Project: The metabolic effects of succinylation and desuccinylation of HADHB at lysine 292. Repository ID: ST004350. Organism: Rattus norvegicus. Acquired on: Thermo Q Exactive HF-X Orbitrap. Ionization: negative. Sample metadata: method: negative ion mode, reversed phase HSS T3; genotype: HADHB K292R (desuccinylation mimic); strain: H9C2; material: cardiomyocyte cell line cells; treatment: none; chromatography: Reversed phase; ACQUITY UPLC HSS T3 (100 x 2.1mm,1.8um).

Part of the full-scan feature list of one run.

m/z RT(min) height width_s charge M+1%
443.2241 7.51 1.8e6 5 1 36
649.1083 7.51 1.5e6 5 - -
91.0208 7.51 1.2e6 6 - -
314.0783 7.51 1.1e6 6 - -
377.1813 7.51 1.0e6 7 - -
439.3043 7.51 9.8e5 4 - -
472.9273 7.51 9.4e5 14 - -
271.2092 7.51 8.8e5 8 - -
438.2927 7.51 7.9e5 5 - -
365.1814 7.51 7.2e5 8 - -
430.0272 7.51 6.6e5 11 - -
315.0758 7.51 6.4e5 7 - -
790.5480 7.51 6.1e5 8 - -
93.0003 7.51 5.6e5 6 - -
166.0397 7.51 5.3e5 8 - -
369.0274 7.51 5.1e5 8 - -
585.0157 7.52 1.4e6 16 - -
349.2406 7.52 8.8e5 9 - -
623.2510 7.52 8.3e5 4 - -
434.0217 7.52 7.3e5 12 - -
311.2947 7.52 7.2e5 6 - -
476.9214 7.52 6.9e5 13 - -
440.9644 7.53 5.8e6 13 1 14
403.0100 7.53 4.1e6 11 1 16
409.0010 7.53 2.7e6 12 1 15
389.2186 7.53 1.7e6 6 - -
355.2842 7.53 1.7e6 4 1 26
583.4934 7.53 1.2e6 3 - -
432.0251 7.53 1.1e6 12 - -
474.9260 7.53 9.3e5 14 - -
285.1885 7.53 8.4e5 10 - -
488.1590 7.53 6.0e5 29 - -
631.4908 7.53 5.2e5 3 - -
429.0488 7.55 6.3e6 10 1 18
321.2084 7.55 2.2e6 10 1 23
467.0056 7.55 1.2e6 11 - -
444.9573 7.55 1.0e6 14 - -
409.2046 7.55 6.9e5 5 - -
265.2165 7.55 5.4e5 8 - -
587.0188 7.55 5.1e5 13 - -
393.2140 7.56 1.6e6 7 - -
394.1906 7.56 1.1e6 8 - -
433.0459 7.56 1.1e6 10 - -
425.2581 7.56 8.0e5 8 - -
372.2562 7.56 5.8e5 5 - -
420.2425 7.56 5.5e5 7 - -
521.0834 7.56 5.5e5 3 - -
439.0021 7.56 5.4e5 5 - -
233.1541 7.56 5.1e5 10 - -
83.0241 7.57 6.3e6 3 - -
119.0337 7.57 6.1e6 3 - -
84.0082 7.57 5.0e6 3 - -
291.2321 7.57 3.1e6 4 1 20
384.2578 7.57 1.5e6 5 - -
487.1576 7.57 1.4e6 39 - -
325.2386 7.57 7.8e5 5 - -
431.0976 7.57 6.7e5 20 - -
348.2265 7.57 6.2e5 22 - -
353.1990 7.58 3.0e6 5 1 18
363.2221 7.58 2.3e6 8 - -
505.1701 7.58 1.3e6 19 - -
364.2170 7.58 8.9e5 9 - -
371.0448 7.58 5.9e5 16 - -
498.9687 7.58 5.5e5 9 - -
443.9646 7.58 5.4e5 11 - -
372.2215 7.58 5.1e5 5 - -
376.2512 7.60 1.9e6 17 1 19
391.2624 7.60 1.2e6 4 - -
406.2747 7.60 1.1e6 4 - -
415.2611 7.60 8.8e5 5 - -
415.3053 7.60 8.0e5 3 - -
609.5098 7.61 2.0e6 5 1 32
441.2776 7.61 1.2e6 4 - -
427.2987 7.61 8.2e5 3 - -
382.1727 7.61 7.2e5 5 - -
347.2244 7.62 2.6e6 17 - -
285.2428 7.62 2.6e6 5 1 16
766.5417 7.62 1.2e6 7 1 38
716.5251 7.62 5.9e5 10 - -
295.2279 7.64 5.0e6 5 1 19
571.4927 7.64 3.3e6 4 1 39
361.2422 7.64 3.1e6 14 - -
559.4908 7.64 2.6e6 4 1 34
557.4775 7.64 1.2e6 5 - -
407.2270 7.64 1.2e6 8 - -
764.5176 7.64 1.0e6 6 - -
373.2412 7.64 7.6e5 33 - -
698.5156 7.64 7.1e5 6 - -
775.5419 7.64 7.1e5 9 - -
790.5362 7.64 7.0e5 11 - -
762.5035 7.64 6.0e5 8 - -
436.2820 7.64 5.7e5 10 - -
466.3031 7.64 5.0e5 13 - -
311.2584 7.65 4.8e6 5 - -
335.2260 7.65 2.5e6 11 - -
344.2430 7.65 2.0e6 8 1 23
392.1943 7.65 1.7e6 11 - -
476.3053 7.65 1.3e6 9 1 25
509.2850 7.65 9.8e5 5 - -
378.2357 7.65 9.6e5 10 - -
